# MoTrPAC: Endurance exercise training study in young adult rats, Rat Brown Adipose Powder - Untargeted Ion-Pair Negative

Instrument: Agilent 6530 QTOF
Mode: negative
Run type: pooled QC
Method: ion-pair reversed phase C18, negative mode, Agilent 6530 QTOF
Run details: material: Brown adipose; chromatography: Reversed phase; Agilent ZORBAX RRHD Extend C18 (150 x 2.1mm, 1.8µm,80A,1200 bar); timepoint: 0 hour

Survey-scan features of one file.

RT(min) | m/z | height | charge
0.28 | 59.015 | 1.8e4 | -
0.28 | 310.203 | 1.2e4 | 1
0.76 | 980.017 | 4.4e5 | 1
0.76 | 982.992 | 6.7e4 | 1
0.76 | 1037.931 | 6.1e4 | 1
0.76 | 955.972 | 2.7e4 | 1
0.76 | 966.000 | 1.1e4 | -
0.76 | 1062.018 | 1.0e4 | -
1.03 | 928.991 | 1.1e4 | -
1.03 | 824.989 | 1.0e4 | -
1.05 | 762.983 | 8.7e4 | -
1.05 | 747.008 | 5.9e4 | -
1.05 | 844.988 | 5.7e4 | 1
1.05 | 682.975 | 3.5e4 | -
1.05 | 829.011 | 3.4e4 | 1
1.05 | 926.991 | 3.3e4 | -
1.05 | 764.982 | 2.5e4 | -
1.05 | 740.988 | 2.5e4 | -
1.05 | 667.002 | 1.9e4 | -
1.05 | 501.995 | 1.8e4 | -
1.05 | 807.018 | 1.5e4 | -
1.05 | 936.948 | 1.2e4 | -
1.06 | 434.961 | 8.1e4 | -
1.06 | 1040.948 | 4.1e4 | 1
1.06 | 239.001 | 3.4e4 | -
1.06 | 1122.954 | 2.3e4 | -
1.06 | 584.997 | 2.2e4 | 1
1.06 | 534.940 | 1.7e4 | -
1.06 | 436.960 | 1.7e4 | -
1.08 | 156.996 | 4.5e4 | -
1.10 | 141.022 | 2.3e5 | 1
1.10 | 598.972 | 1.6e5 | 1
1.10 | 680.978 | 1.4e5 | 1
1.10 | 778.958 | 1.3e5 | 1
1.10 | 614.947 | 1.3e5 | -
1.10 | 794.932 | 1.0e5 | 1
1.10 | 876.935 | 8.9e4 | -
1.10 | 860.963 | 8.3e4 | 1
1.10 | 630.921 | 5.0e4 | 1
1.10 | 942.965 | 4.9e4 | 1
